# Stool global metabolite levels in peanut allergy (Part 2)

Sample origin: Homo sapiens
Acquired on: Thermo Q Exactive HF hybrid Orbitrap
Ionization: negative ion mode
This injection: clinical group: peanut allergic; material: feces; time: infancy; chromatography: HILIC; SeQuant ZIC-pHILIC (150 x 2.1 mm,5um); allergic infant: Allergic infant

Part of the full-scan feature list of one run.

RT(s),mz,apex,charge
434,225.0763,6.1e4,-
436,108.0527,2.8e5,-
436,111.0190,1.8e5,-
436,135.0305,1.4e5,-
436,173.0643,1.2e5,-
436,116.0709,1.1e5,-
436,91.0178,1.0e5,-
436,88.0393,1.0e5,-
436,135.0655,9.3e4,-
436,96.9688,8.4e4,-
436,253.1194,6.2e4,-
436,158.0816,5.5e4,-
436,107.8758,5.1e4,-
437,173.0926,1.2e5,-
437,107.0691,1.2e5,-
439,321.0825,2.1e5,-
439,91.0391,1.4e5,-
439,403.1720,1.1e5,-
439,499.1674,9.4e4,-
439,277.0928,7.9e4,-
439,112.0521,6.9e4,-
439,92.0206,6.0e4,-
440,200.0557,1.8e5,-
440,101.0232,1.8e5,-
440,131.0706,1.4e5,-
440,295.1185,1.2e5,-
440,188.0920,1.1e5,-
440,107.8784,5.2e4,-
442,121.0572,2.7e5,-
442,206.1029,2.4e5,-
442,125.0596,1.1e5,-
442,269.1258,8.4e4,-
443,108.0208,2.1e5,-
443,149.0811,2.0e5,-
443,249.0613,1.7e5,-
443,146.0449,1.4e5,-
443,233.0664,1.2e5,-
443,125.0460,8.9e4,-
443,114.9353,7.9e4,-
444,157.1227,1.9e5,-
444,122.0322,1.9e5,-
444,220.1784,1.8e5,-
444,143.0962,1.3e5,-
444,128.0344,1.2e5,-
444,215.1398,8.4e4,-
444,91.0542,5.1e4,-
444,353.0882,4.9e4,-
444,113.0235,4.7e4,-
445,280.1049,3.0e5,-
445,269.0991,1.4e5,-
445,341.0673,1.3e5,-
445,267.0735,1.3e5,-
445,86.3619,9.6e4,-
445,96.2247,9.2e4,-
447,251.0769,3.1e5,-
447,161.0812,1.9e5,-
447,141.0552,1.8e5,-
447,231.0507,1.3e5,-
447,80.0107,1.1e5,-
447,129.0185,1.1e5,-
447,362.0973,9.9e4,-
447,121.7864,5.4e4,-
447,96.2258,5.0e4,-
447,77.8278,4.7e4,-
447,270.0980,4.4e4,-
447,86.3634,4.4e4,-
448,371.1349,2.5e5,-
448,343.1004,2.1e5,-
448,151.0256,2.1e5,-
448,191.0555,1.8e5,-
448,146.0780,1.5e5,-
448,94.0288,1.3e5,-
448,258.0982,1.2e5,-
448,202.0715,1.0e5,-
448,109.0286,9.6e4,-
448,267.0471,4.4e4,-
450,143.1319,3.1e5,-
450,100.0394,3.0e5,-
450,166.0539,2.9e5,-
450,243.0478,1.9e5,-
450,189.0763,1.5e5,-
450,307.1036,1.5e5,-
450,101.0235,1.5e5,-
450,77.7605,7.9e4,-
451,144.1045,3.5e5,-
451,125.0600,2.2e5,-
451,157.0499,1.7e5,-
451,142.6971,1.3e5,-
451,233.1544,5.2e4,-
451,77.7721,4.9e4,-
451,254.0515,4.7e4,-
453,368.0832,1.4e5,-
453,129.7349,1.2e5,3
453,130.4392,1.1e5,-
453,96.9686,9.8e4,-
453,86.3664,8.9e4,-
453,213.0873,8.7e4,-
453,77.9461,8.4e4,-
453,107.8836,6.4e4,-
453,96.2294,6.3e4,-
